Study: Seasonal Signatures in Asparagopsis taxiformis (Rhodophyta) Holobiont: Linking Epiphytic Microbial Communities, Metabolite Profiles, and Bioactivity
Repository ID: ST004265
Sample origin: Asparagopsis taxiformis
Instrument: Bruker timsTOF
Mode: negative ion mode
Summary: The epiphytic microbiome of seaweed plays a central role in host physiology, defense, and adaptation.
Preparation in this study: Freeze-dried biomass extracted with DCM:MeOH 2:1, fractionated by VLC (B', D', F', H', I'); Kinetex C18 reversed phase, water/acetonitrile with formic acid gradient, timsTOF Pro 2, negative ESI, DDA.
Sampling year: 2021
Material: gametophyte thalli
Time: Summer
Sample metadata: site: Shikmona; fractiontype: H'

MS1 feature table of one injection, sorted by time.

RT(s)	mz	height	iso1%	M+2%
817	416.8410	1.8e3	-	-
817	456.8337	1.2e3	-	-
818	506.8315	1.8e3	-	-
818	390.8315	1.8e3	-	-
818	434.8523	1.4e3	-	-
818	143.9156	1.2e3	-	-
819	440.8601	3.4e3	-	-
819	376.9064	1.4e3	-	-
820	270.9425	1.6e3	-	-
820	456.8034	1.5e3	-	-
821	118.9516	1.7e3	-	-
823	343.0625	2.2e3	-	-
823	321.0806	1.9e3	-	-
823	447.0090	1.8e3	-	-
823	578.9505	1.5e3	-	-
824	407.0159	2.5e3	-	-
824	341.0444	2.4e3	-	-
825	512.9802	2.5e3	-	-
828	246.9425	1.3e3	-	-
829	161.1004	2.0e3	-	-
829	166.9572	1.5e3	-	-
830	140.9782	3.5e3	-	-
830	156.9210	2.8e3	-	-
831	284.8672	2.9e3	-	-
831	261.0255	1.4e3	-	-
831	288.8881	1.4e3	-	-
832	244.9058	2.1e3	-	-
832	237.0990	1.9e3	-	-
832	350.8392	1.8e3	-	-
834	286.8906	2.1e3	-	-
834	392.8547	1.4e3	-	-
836	352.8625	2.4e3	-	-
836	196.8693	1.3e3	-	-
837	328.1685	1.9e3	-	-
838	206.1549	3.5e3	-	-
838	180.9260	1.6e3	-	-
838	508.0553	1.4e3	-	-
841	311.1683	2.6e3	-	-
843	246.8979	3.0e3	-	-
844	305.2153	2.3e3	-	-
845	156.9547	1.5e3	-	-
846	429.2130	1.7e3	-	-
851	274.1813	2.4e3	-	-
851	359.2622	1.9e3	-	-
852	327.1789	1.5e3	-	-
853	337.2050	2.4e3	-	-
853	311.1170	1.3e3	-	-
854	136.8917	2.8e3	-	-
855	443.1406	2.6e3	-	-
859	469.2850	1.4e3	-	-
859	489.2672	1.4e3	-	-
859	174.8869	1.3e3	-	-
860	383.1743	2.2e3	-	-
860	172.8428	2.2e3	-	-
861	357.2463	1.7e3	-	-
862	343.2672	2.8e3	-	-
862	339.2356	2.1e3	-	-
863	429.2466	2.7e3	-	-
863	331.2857	1.6e3	-	-
864	345.2825	1.4e3	-	-
865	467.2297	3.2e3	41	-
865	225.1855	2.7e3	-	-
865	704.2983	1.3e3	-	-
866	533.3505	3.6e3	53	-
866	453.2700	3.2e3	-	-
866	449.2934	2.6e3	-	-
866	521.2185	1.7e3	-	-
866	441.2618	1.5e3	-	-
866	535.4064	1.3e3	-	-
866	405.2864	1.2e3	-	-
867	375.2931	3.7e3	-	-
867	307.1952	3.5e3	-	-
867	688.5796	3.2e3	35	-
867	100.9336	2.0e3	-	-
867	841.6012	1.4e3	-	-
868	587.3384	2.8e3	-	-
868	391.3096	1.4e3	-	-
868	677.2754	1.3e3	-	-
869	468.2882	2.7e3	-	-
869	213.1856	2.4e3	-	-
869	371.3159	1.7e3	-	-
869	617.4806	1.6e3	-	-
869	423.0267	1.6e3	-	-
869	589.3350	1.5e3	-	-
869	365.2176	1.3e3	-	-
870	815.5869	2.0e3	73	-
870	447.2362	1.9e3	-	-
870	687.3108	1.7e3	-	-
870	297.2433	1.4e3	-	-
871	676.2724	3.4e3	-	-
871	465.2235	2.5e3	-	-
871	643.5739	1.5e3	-	-
872	516.2873	2.0e3	-	-
872	681.5490	1.6e3	-	-
873	285.2626	1.2e3	-	-
874	184.8632	1.3e3	-	-
874	236.1052	1.1e3	-	-
875	237.9155	1.9e3	-	-
876	369.3010	1.4e3	-	-
878	525.2098	2.4e3	-	-
878	241.0743	1.2e3	-	-
879	680.3165	2.0e3	-	-
879	469.2372	1.6e3	-	-
879	527.2052	1.5e3	-	-
879	791.5437	1.4e3	-	-
880	471.2237	1.3e3	-	-
881	276.8749	1.7e3	-	-
883	178.9451	1.7e3	-	-
883	850.5953	1.2e3	-	-
885	176.9493	1.6e3	-	-
886	299.0438	1.9e3	-	-
889	156.9546	1.4e3	-	-
892	471.1773	1.2e3	-	-
